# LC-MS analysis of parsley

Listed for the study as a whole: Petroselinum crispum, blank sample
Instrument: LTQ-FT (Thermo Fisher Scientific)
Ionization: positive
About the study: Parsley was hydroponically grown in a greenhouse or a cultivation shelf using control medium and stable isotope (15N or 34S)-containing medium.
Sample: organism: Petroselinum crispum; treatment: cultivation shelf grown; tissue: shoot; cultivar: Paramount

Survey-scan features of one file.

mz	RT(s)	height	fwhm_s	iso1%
962.3080	3478	8.5e4	16	54
614.3288	3478	4.9e4	18	-
552.8982	3478	4.3e4	18	-
453.1391	3481	4.0e4	17	28
614.3184	3486	4.3e4	9	-
614.2947	3491	4.4e4	9	-
679.2977	3492	4.7e4	23	40
614.3059	3494	3.9e4	9	-
492.2416	3495	4.7e4	13	31
859.2663	3502	6.3e4	17	43
471.1496	3517	4.4e4	24	23
617.1864	3519	1.3e5	26	33
661.2866	3519	6.5e4	16	40
453.1390	3519	4.9e4	28	24
677.2819	3519	3.9e4	19	29
634.2129	3522	7.0e4	28	-
781.1974	3528	9.1e4	14	40
801.2240	3530	8.3e4	14	39
395.0972	3545	9.1e4	33	19
643.2764	3547	7.8e4	21	43
765.2238	3549	9.8e4	17	38
305.1019	3549	4.6e4	27	-
576.1711	3557	1.3e5	31	-
801.2603	3559	7.3e4	16	35
983.3185	3561	6.9e4	16	47
643.2762	3577	4.9e4	18	-
1117.2831	3583	5.3e4	59	64
614.3496	3607	4.0e4	13	-
662.3191	3609	6.5e4	16	48
552.9077	3609	4.3e4	9	-
690.3502	3609	4.0e4	19	41
1289.5783	3610	9.4e4	11	73
683.2482	3610	7.6e4	21	37
699.2118	3610	6.5e4	18	35
522.2238	3610	5.1e4	14	16
667.2744	3612	7.7e4	21	37
645.2475	3612	4.8e4	13	39
661.2872	3614	9.0e4	28	-
614.3143	3614	4.8e4	11	-
552.8817	3614	4.4e4	8	-
691.1004	3614	4.1e4	11	-
614.3243	3618	4.5e4	13	-
801.2606	3623	5.7e4	17	49
629.2606	3627	5.1e4	18	34
1037.3504	3658	5.2e4	13	48
935.3543	3665	9.2e4	20	53
793.3847	3686	6.6e4	15	42
828.4224	3688	4.4e4	15	36
1149.1426	3752	5.5e4	121	-
1113.1256	3760	6.4e4	86	-
1111.6219	3762	1.1e5	86	-
1148.1402	3767	1.1e5	124	119
1148.8920	3767	9.2e4	140	-
889.8986	3767	5.0e4	79	12
890.0992	3767	4.0e4	59	-
889.6976	3769	4.0e4	76	-
1147.8901	3774	4.8e4	126	-
1326.3810	3814	1.0e5	74	-
1326.7142	3816	1.1e5	77	-
1326.0480	3821	8.2e4	74	108
1327.3810	3821	6.8e4	67	-
994.7876	3826	5.7e4	69	100
995.0378	3831	6.1e4	67	37
1327.7141	3835	4.3e4	67	21
316.2845	3838	9.0e4	13	17
995.5375	3842	5.0e4	59	-
666.3693	3908	1.2e5	15	28
631.3322	3908	6.9e4	15	34
811.2445	3910	7.4e4	17	47
643.2761	3921	1.4e5	16	35
659.2710	3921	8.3e4	21	37
536.2676	3921	6.9e4	30	32
1002.4845	3921	4.1e4	30	57
777.2600	3923	1.3e5	19	36
343.2954	3942	4.3e4	18	22
228.0651	3990	4.4e4	18	18
187.0382	3992	5.8e4	21	-
614.3131	3992	4.3e4	22	-
614.3007	3996	4.0e4	22	-
187.0382	3998	8.8e4	29	18
187.0390	4002	1.1e5	29	15
228.0654	4004	7.2e4	16	-
318.3001	4017	1.4e5	13	18
614.3420	4017	3.9e4	15	-
614.3222	4048	4.0e4	50	-
634.3152	4048	4.0e4	16	41
614.3133	4056	4.3e4	17	-
552.8819	4058	3.9e4	30	-
1356.4441	4061	6.1e4	122	-
217.0487	4067	1.2e5	32	22
1017.3340	4069	5.2e4	87	81
1017.5847	4073	5.7e4	89	-
614.3307	4073	4.0e4	12	-
1356.7781	4084	5.5e4	108	-
1210.6510	4097	6.9e4	88	-
1209.3979	4102	5.3e4	62	-
1210.1495	4104	1.4e5	90	-
1210.4005	4113	1.2e5	85	-
1209.6487	4113	1.2e5	80	-
583.2550	4113	8.6e4	16	38
1210.9016	4116	4.8e4	60	-
614.3135	4160	4.0e4	34	-
1015.2665	4165	7.9e4	27	103
1341.3874	4165	6.4e4	25	19
1011.5237	4165	5.1e4	27	66
614.3217	4165	5.1e4	24	-
1001.7858	4168	1.2e5	22	107
1001.5355	4168	6.7e4	25	-
1341.7235	4168	4.5e4	25	-
1011.2735	4168	4.0e4	27	121
1002.5376	4170	8.2e4	27	-
1015.0151	4170	4.5e4	25	194
552.8945	4173	4.3e4	34	-
614.3279	4175	4.4e4	25	-
691.1136	4175	4.2e4	25	-
634.3154	4192	4.8e4	17	37
614.3268	4241	4.2e4	29	-
1456.4191	4248	1.5e5	25	27
1092.8175	4250	1.1e5	23	-
1105.7965	4253	6.2e4	25	66
1091.8145	4253	5.5e4	25	-
1105.5460	4253	5.4e4	19	84
1101.8038	4253	4.7e4	21	68
1455.4154	4255	6.7e4	23	-
617.4197	4255	6.4e4	37	53
247.0594	4258	6.1e4	11	-
614.3417	4260	4.2e4	8	-
217.0486	4269	5.3e4	7	-
248.0632	4270	7.4e4	16	8
232.0365	4270	3.9e4	12	-
614.3004	4272	5.6e4	9	-
552.8663	4272	5.2e4	12	-
258.0395	4273	9.4e4	14	13
258.0396	4278	9.9e4	15	13
232.0366	4278	3.9e4	13	-
258.0757	4280	6.2e4	9	-
789.8315	4280	5.0e4	13	-
202.0252	4281	6.0e4	6	-
614.3298	4282	9.0e4	12	-
502.6346	4282	4.8e4	10	-
614.3189	4284	1.1e5	13	-
552.8887	4284	1.0e5	15	-
502.6292	4284	7.0e4	21	-
217.0466	4284	4.6e4	13	-
394.9223	4284	4.5e4	21	-
218.0525	4285	1.1e5	16	12
243.0512	4285	6.5e4	13	-
394.9159	4285	5.0e4	12	-
243.0520	4287	1.2e5	17	19
502.6158	4287	6.9e4	10	-
1124.1135	4287	5.7e4	32	-
467.0702	4287	5.6e4	14	46
612.6470	4287	4.6e4	40	-
202.0254	4288	8.3e4	21	-
750.2041	4288	7.1e4	40	-
1120.6143	4288	6.9e4	32	-
1127.6346	4288	5.9e4	30	-
1122.3607	4288	5.6e4	32	-
481.7787	4288	4.7e4	35	-
1125.8715	4288	4.3e4	30	-
520.4628	4288	3.9e4	38	-
258.0758	4290	1.3e5	17	-
843.0971	4290	7.3e4	37	-
483.0717	4290	4.0e4	39	-
614.3085	4291	1.2e5	10	-
552.8805	4291	1.1e5	15	-
691.0936	4291	1.0e5	12	-
452.0645	4291	8.3e4	10	51
502.6220	4291	7.3e4	9	-
967.4173	4291	7.1e4	38	-
789.8169	4291	6.4e4	15	-
560.3231	4291	6.3e4	40	-
372.5431	4291	6.0e4	16	51
520.7137	4291	5.0e4	39	-
1105.7267	4291	4.6e4	14	-
368.5922	4291	4.5e4	13	-
847.0648	4291	4.1e4	40	-
460.7405	4291	3.9e4	21	-
560.7596	4291	3.9e4	33	-
202.0259	4293	1.1e5	22	14
517.7184	4293	1.1e5	40	-
964.8246	4293	1.1e5	37	-
614.2993	4293	8.5e4	13	-
959.6806	4293	8.0e4	37	-
673.2222	4293	7.5e4	40	-
519.2117	4293	7.0e4	39	42
675.7495	4293	6.5e4	40	-
747.0904	4293	6.4e4	40	-
614.7394	4293	6.3e4	38	-
518.4640	4293	4.6e4	39	65
243.0526	4294	1.4e5	17	-
962.2455	4294	1.0e5	38	-
562.9518	4294	9.0e4	42	-
552.8730	4294	7.7e4	12	-
561.1966	4294	7.0e4	38	-
748.6439	4294	5.7e4	40	-
677.0204	4294	5.3e4	39	-
563.8335	4294	5.2e4	40	-
562.0728	4294	4.6e4	37	-
613.6914	4294	3.9e4	41	-
